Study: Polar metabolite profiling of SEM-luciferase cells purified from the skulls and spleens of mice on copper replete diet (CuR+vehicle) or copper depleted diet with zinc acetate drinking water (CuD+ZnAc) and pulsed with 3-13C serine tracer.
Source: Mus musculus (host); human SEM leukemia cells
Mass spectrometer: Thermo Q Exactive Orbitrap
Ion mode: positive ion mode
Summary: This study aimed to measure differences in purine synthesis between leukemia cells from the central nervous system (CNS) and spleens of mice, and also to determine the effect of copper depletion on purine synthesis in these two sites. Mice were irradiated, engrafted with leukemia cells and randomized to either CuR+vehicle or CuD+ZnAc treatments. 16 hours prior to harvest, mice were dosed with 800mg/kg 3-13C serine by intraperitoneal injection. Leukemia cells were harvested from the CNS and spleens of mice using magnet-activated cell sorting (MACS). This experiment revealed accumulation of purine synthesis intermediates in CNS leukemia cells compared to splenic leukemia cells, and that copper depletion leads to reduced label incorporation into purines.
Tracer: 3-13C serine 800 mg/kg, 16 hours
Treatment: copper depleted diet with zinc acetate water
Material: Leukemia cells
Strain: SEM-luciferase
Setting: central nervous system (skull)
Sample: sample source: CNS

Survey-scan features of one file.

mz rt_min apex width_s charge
91.058 9.03 1.9e5 14 -
378.050 9.05 1.4e6 15 -
859.044 9.05 9.9e5 9 -
320.060 9.05 5.7e5 11 -
300.081 9.05 4.9e5 25 -
244.159 9.05 4.8e5 10 -
398.060 9.05 4.3e5 8 -
264.040 9.05 4.1e5 29 -
331.040 9.05 3.7e5 17 -
285.085 9.05 3.3e5 15 -
214.046 9.05 3.1e5 15 -
677.050 9.07 9.0e5 8 -
861.041 9.07 6.1e5 9 -
863.040 9.07 5.2e5 10 -
538.044 9.07 4.7e5 10 -
699.031 9.07 4.3e5 8 -
155.010 9.07 4.1e5 15 -
321.040 9.07 3.9e5 10 -
376.974 9.07 3.7e5 7 -
120.080 9.07 2.7e5 57 -
227.209 9.07 2.2e5 13 -
396.177 9.07 1.6e5 11 -
526.992 9.09 7.6e5 9 -
230.061 9.09 7.0e5 32 -
190.047 9.09 6.1e5 9 -
528.989 9.09 5.8e5 11 -
176.139 9.09 4.4e5 21 -
216.982 9.09 3.6e5 9 -
344.212 9.09 3.4e5 26 -
530.988 9.09 3.3e5 8 -
540.040 9.09 3.1e5 8 -
146.044 9.09 3.0e5 11 -
502.035 9.09 2.9e5 7 -
935.110 9.09 2.5e5 9 -
613.125 9.11 7.9e5 9 -
164.055 9.11 7.2e5 13 -
309.117 9.11 5.6e5 15 -
356.070 9.11 5.5e5 10 -
532.350 9.11 5.2e5 40 -
444.306 9.11 4.4e5 25 -
366.997 9.11 4.3e5 7 -
164.073 9.11 4.1e5 15 -
762.560 9.11 3.8e5 33 -
390.968 9.11 3.4e5 8 -
664.081 9.11 3.2e5 23 -
358.106 9.11 2.9e5 8 -
170.117 9.11 2.5e5 28 -
292.104 9.11 2.2e5 15 -
102.091 9.11 1.8e5 16 -
412.367 9.13 6.3e5 45 -
576.376 9.13 5.0e5 17 -
150.058 9.13 4.2e5 47 -
182.164 9.13 3.7e5 40 -
812.582 9.13 3.3e5 45 -
814.600 9.13 2.5e5 7 -
222.109 9.13 2.3e5 9 -
129.065 9.13 1.8e5 11 -
829.074 9.15 7.6e5 11 1
238.088 9.15 5.1e5 18 -
249.057 9.15 3.5e5 14 -
758.537 9.15 2.9e5 44 -
431.359 9.15 2.8e5 28 -
302.232 9.15 2.7e5 14 -
202.179 9.15 2.5e5 26 -
205.189 9.15 2.4e5 9 -
272.010 9.15 2.2e5 7 -
144.157 9.15 2.2e5 10 -
621.998 9.17 6.7e5 11 -
843.101 9.17 4.9e5 9 -
458.281 9.17 3.2e5 55 -
603.098 9.17 3.1e5 15 -
453.029 9.17 2.9e5 9 -
290.018 9.17 2.0e5 9 -
136.112 9.17 1.8e5 10 -
497.027 9.18 1.5e6 11 1
511.064 9.18 1.2e6 15 -
600.016 9.18 1.2e6 11 1
522.102 9.18 8.1e5 11 -
410.352 9.18 5.8e5 64 -
302.007 9.18 2.9e5 10 -
134.081 9.18 2.7e5 7 -
482.169 9.18 2.6e5 9 -
796.589 9.18 2.2e5 23 -
784.553 9.18 2.0e5 7 -
180.065 9.18 1.7e5 8 -
106.086 9.18 1.6e5 13 -
264.032 9.20 6.5e5 11 -
472.067 9.20 5.7e5 18 -
302.075 9.20 5.1e5 15 -
680.447 9.20 4.8e5 26 -
330.032 9.20 4.3e5 15 -
755.076 9.20 2.9e5 8 -
205.080 9.20 2.6e5 25 -
790.591 9.20 2.6e5 44 -
190.107 9.20 2.2e5 29 -
400.284 9.20 2.0e5 18 -
198.036 9.20 1.8e5 7 -
156.149 9.20 1.7e5 17 -
157.169 9.20 1.7e5 8 -
270.093 9.22 1.2e6 14 -
858.075 9.22 7.7e5 10 1
813.118 9.22 7.4e5 9 1
643.058 9.22 4.0e5 15 -
613.074 9.22 3.4e5 14 -
458.055 9.22 3.3e5 11 -
348.012 9.22 3.3e5 6 -
138.091 9.22 2.7e5 34 -
782.009 9.22 2.3e5 7 -
427.776 9.22 2.3e5 13 -
360.044 9.22 1.9e5 9 -
916.116 9.24 1.4e6 11 1
187.070 9.24 1.0e6 11 -
361.035 9.24 6.6e5 15 -
209.152 9.24 3.2e5 26 -
227.180 9.24 2.5e5 28 -
777.013 9.24 2.5e5 8 -
363.037 9.24 2.3e5 9 -
766.067 9.26 1.3e6 11 1
342.053 9.26 8.7e5 13 -
508.075 9.26 8.5e5 14 -
227.063 9.26 3.6e5 18 -
97.027 9.26 3.3e5 19 -
776.016 9.26 2.4e5 7 -
343.279 9.26 2.1e5 21 -
71.938 9.26 1.5e5 9 -
877.019 9.28 9.0e5 11 1
612.072 9.28 8.3e5 16 -
460.177 9.28 3.5e5 98 -
633.050 9.28 3.2e5 16 -
505.981 9.28 3.2e5 16 -
775.067 9.28 3.0e5 10 -
438.195 9.28 2.9e5 17 -
95.006 9.28 2.6e5 9 -
107.008 9.28 2.6e5 11 -
280.093 9.28 2.5e5 22 -
184.100 9.28 2.4e5 7 -
95.005 9.28 2.1e5 9 -
328.095 9.28 2.1e5 11 -
178.070 9.28 1.9e5 15 -
256.088 9.30 1.5e6 29 -
213.014 9.30 9.4e5 15 -
649.045 9.30 9.0e5 9 -
774.022 9.30 7.0e5 11 -
639.038 9.30 5.3e5 10 -
192.031 9.30 5.0e5 15 -
172.071 9.30 4.6e5 14 -
337.026 9.30 4.4e5 13 -
232.125 9.30 4.1e5 16 -
663.071 9.30 4.0e5 11 -
742.054 9.30 3.6e5 9 -
158.044 9.30 2.8e5 17 -
184.041 9.30 2.5e5 11 -
227.209 9.30 2.5e5 16 -
312.103 9.30 2.4e5 25 -
570.423 9.30 2.3e5 17 -
113.034 9.30 2.3e5 14 -
746.572 9.30 2.2e5 17 -
269.092 9.32 1.2e6 233 -
465.963 9.32 7.4e5 16 -
247.087 9.32 6.7e5 18 -
296.052 9.32 6.4e5 13 -
491.003 9.32 3.2e5 17 -
518.223 9.32 3.0e5 169 -
141.018 9.32 3.0e5 18 -
146.044 9.32 2.3e5 8 -
358.081 9.32 2.3e5 23 -
251.179 9.32 2.3e5 13 -
428.251 9.32 2.0e5 10 -
137.058 9.32 1.9e5 16 -
114.091 9.34 1.4e6 40 -
350.996 9.34 5.4e5 14 -
471.971 9.34 3.9e5 14 -
663.419 9.34 3.5e5 124 -
255.003 9.34 2.9e5 14 -
687.049 9.34 2.3e5 5 -
263.068 9.34 2.2e5 13 -
297.123 9.34 2.0e5 15 -
192.069 9.34 2.0e5 10 -
428.113 9.34 1.8e5 10 -
142.026 9.36 1.3e6 3 -
176.055 9.36 1.2e6 24 -
932.101 9.36 8.6e5 8 -
755.109 9.36 5.9e5 13 -
131.033 9.36 5.6e5 24 -
295.091 9.36 4.8e5 19 -
832.008 9.36 4.7e5 8 -
811.572 9.36 4.0e5 19 -
572.034 9.36 3.7e5 13 -
482.375 9.36 3.3e5 53 -
393.083 9.36 3.0e5 17 -
732.520 9.36 3.0e5 26 -
244.052 9.36 2.7e5 11 -
378.062 9.36 2.6e5 11 -
198.075 9.36 2.3e5 54 -
71.939 9.36 1.9e5 17 -
237.192 9.36 1.9e5 11 -
118.065 9.36 1.7e5 16 -
721.473 9.38 1.2e6 136 -
791.123 9.38 9.8e5 9 1
160.060 9.38 9.6e5 25 -
257.036 9.38 5.4e5 14 -
411.141 9.38 5.0e5 19 -
428.359 9.38 4.9e5 57 -
729.011 9.38 2.4e5 7 -
703.541 9.38 2.4e5 16 -
845.410 9.38 2.0e5 8 -
784.552 9.38 2.0e5 8 -
403.096 9.38 1.8e5 7 -
282.025 9.38 1.8e5 8 -
70.006 9.38 1.6e5 5 -
192.049 9.39 1.1e6 16 -
168.065 9.39 1.1e6 11 -
126.054 9.39 5.0e5 14 -
652.018 9.39 2.9e5 8 -
342.087 9.39 2.8e5 11 -
526.397 9.39 2.7e5 93 -
140.070 9.39 2.6e5 17 -
285.085 9.39 2.4e5 15 -
360.097 9.41 1.3e6 14 -
255.058 9.41 1.2e6 9 -
210.059 9.41 1.1e6 17 -
239.027 9.41 9.3e5 10 -
649.431 9.41 7.8e5 28 -
104.070 9.41 7.6e5 68 -
187.079 9.41 4.6e5 13 -
646.010 9.41 4.1e5 8 -
319.111 9.41 3.8e5 9 -
177.086 9.41 3.6e5 41 -
278.078 9.41 3.6e5 9 -
426.966 9.41 3.3e5 9 -
325.062 9.41 3.3e5 16 -
300.190 9.41 3.0e5 57 -
158.080 9.41 2.8e5 31 -
274.084 9.41 2.8e5 14 -
637.102 9.41 2.8e5 5 -
152.070 9.41 2.7e5 24 -
123.044 9.41 2.6e5 9 -
814.598 9.41 2.5e5 8 -
307.054 9.41 2.4e5 16 -
292.093 9.41 2.3e5 10 -
681.450 9.41 2.2e5 23 -
435.194 9.41 1.9e5 9 -
211.167 9.41 1.9e5 9 -
247.082 9.41 1.5e5 13 -
235.088 9.43 1.2e6 21 -
175.071 9.43 1.0e6 17 -
112.039 9.43 7.8e5 32 -
300.073 9.43 6.0e5 9 -
262.096 9.43 5.9e5 16 -
365.050 9.43 5.7e5 11 -
428.059 9.43 4.1e5 22 -
276.109 9.43 3.2e5 16 -
174.039 9.43 3.0e5 25 -
224.073 9.43 2.8e5 13 -
424.066 9.43 2.5e5 7 -
281.130 9.43 2.4e5 16 -
248.071 9.43 2.4e5 14 -
488.015 9.43 2.1e5 5 -
723.479 9.43 2.0e5 11 -
96.044 9.43 2.0e5 16 -
180.065 9.43 1.5e5 10 -
771.058 9.45 1.2e6 7 -
171.185 9.45 1.2e6 316 -
591.003 9.45 7.7e5 8 -
844.407 9.45 5.0e5 17 -
456.051 9.45 3.9e5 6 -
232.077 9.45 3.7e5 23 -
402.065 9.45 3.6e5 8 -
184.096 9.45 2.9e5 18 -
480.059 9.45 2.9e5 8 -
956.111 9.45 2.8e5 7 -
159.156 9.45 2.6e5 28 -
296.086 9.45 2.5e5 15 -
125.070 9.45 2.4e5 31 -
289.045 9.45 2.0e5 13 -
132.121 9.45 1.8e5 10 -
104.103 9.47 3.7e5 11 -
353.046 9.47 3.3e5 8 -
965.075 9.47 3.0e5 16 -
347.058 9.47 2.8e5 10 -
116.143 9.47 2.7e5 31 -
313.132 9.47 2.3e5 18 -
212.162 9.47 2.3e5 21 -
245.036 9.49 1.4e6 14 -
545.994 9.49 1.2e6 8 -
607.047 9.49 7.4e5 9 -
722.476 9.49 6.3e5 178 -
184.005 9.49 5.4e5 18 -
776.052 9.49 3.8e5 11 -
104.110 9.49 3.7e5 14 -
912.081 9.49 2.7e5 9 -
83.233 9.49 2.7e5 7 -
83.232 9.49 2.6e5 9 -
396.062 9.49 1.8e5 7 -
273.246 9.49 1.6e5 8 -
756.141 9.51 9.8e5 9 1
202.107 9.51 2.9e5 14 -
416.049 9.51 2.5e5 7 -
277.093 9.51 2.0e5 13 -
372.975 9.51 1.6e5 7 -
386.042 9.53 7.0e5 11 -
461.332 9.53 2.5e5 71 -
129.065 9.53 2.1e5 52 -
868.594 9.55 5.5e5 7 -
939.106 9.55 4.4e5 10 -
465.991 9.55 4.2e5 17 -
646.054 9.55 3.8e5 14 -
748.068 9.55 3.2e5 8 -
992.090 9.55 2.3e5 9 -
138.054 9.57 1.5e6 11 -
851.064 9.57 1.4e6 10 1
142.018 9.57 7.5e5 21 -
342.996 9.57 6.2e5 21 -
270.140 9.57 5.0e5 19 -
912.136 9.57 3.4e5 15 -
570.965 9.57 2.7e5 15 -
425.156 9.57 2.3e5 15 -
719.046 9.57 2.2e5 11 -
283.023 9.59 1.3e6 11 -
880.097 9.59 1.3e6 8 2
728.051 9.59 1.3e6 11 -
347.151 9.59 8.0e5 11 -
647.052 9.59 6.2e5 9 -
798.083 9.59 5.1e5 10 -
788.070 9.59 4.4e5 10 -
928.595 9.59 4.2e5 8 -
794.062 9.59 3.7e5 8 -
466.082 9.59 3.5e5 13 -
549.045 9.59 3.5e5 15 -
138.042 9.59 3.4e5 13 -
282.906 9.59 3.3e5 13 -
80.973 9.59 2.9e5 19 -
576.541 9.59 2.6e5 9 -
94.122 9.59 2.1e5 8 -
739.074 9.61 1.5e6 9 2
988.118 9.61 1.5e6 8 1
717.060 9.61 1.4e6 9 2
284.033 9.61 9.3e5 15 -
576.040 9.61 8.3e5 9 -
165.087 9.61 7.6e5 23 -
532.086 9.61 7.4e5 16 1
220.000 9.61 7.3e5 17 -
869.074 9.61 6.1e5 9 -
653.040 9.61 5.9e5 14 -
353.098 9.61 5.5e5 13 -
78.455 9.61 5.1e5 9 -
820.577 9.61 4.8e5 8 -
484.077 9.61 4.5e5 23 -
858.083 9.61 4.5e5 5 -
527.046 9.61 4.4e5 10 -
778.567 9.61 4.3e5 8 -
78.454 9.61 4.3e5 10 -
407.085 9.61 4.0e5 14 -
357.106 9.61 2.6e5 15 -
251.179 9.61 2.2e5 9 -
104.078 9.61 2.1e5 21 -
85.789 9.61 2.1e5 7 -
386.991 9.61 2.0e5 15 -
847.594 9.62 1.3e6 8 2
371.017 9.62 1.2e6 23 -
787.571 9.62 1.2e6 13 -
143.023 9.62 9.2e5 18 -
757.057 9.62 8.0e5 18 1
512.022 9.62 7.9e5 19 1
918.105 9.62 7.8e5 8 -
697.068 9.62 6.4e5 11 1
898.079 9.62 4.8e5 14 1
70.120 9.62 4.4e5 11 -
70.119 9.62 3.5e5 13 -
988.618 9.62 3.3e5 6 2
70.760 9.62 3.0e5 14 -
161.992 9.62 2.9e5 33 -
838.091 9.62 2.7e5 11 -
708.454 9.62 2.4e5 47 -
94.124 9.62 2.4e5 8 -
104.135 9.62 1.8e5 24 -
950.611 9.64 1.2e6 8 2
110.071 9.64 6.1e5 17 -
842.596 9.64 4.9e5 6 -
668.563 9.64 4.3e5 7 -
919.590 9.64 4.0e5 8 -
233.062 9.64 3.7e5 17 -
679.555 9.64 3.4e5 14 2
439.144 9.64 3.1e5 16 -
357.066 9.64 2.6e5 15 -
119.085 9.64 2.3e5 84 -
254.102 9.64 1.8e5 64 -
283.049 9.66 1.1e6 14 -
104.103 9.66 5.0e5 29 -
326.995 9.66 4.9e5 32 -
214.089 9.66 3.4e5 14 -
168.157 9.66 3.3e5 58 -
636.562 9.66 3.0e5 8 -
283.061 9.66 2.6e5 6 -
730.014 9.66 2.2e5 15 -
468.360 9.66 1.8e5 6 -
155.106 9.66 1.6e5 17 -
166.026 9.66 1.6e5 11 -
825.569 9.68 7.5e5 7 -
320.987 9.68 3.5e5 18 -
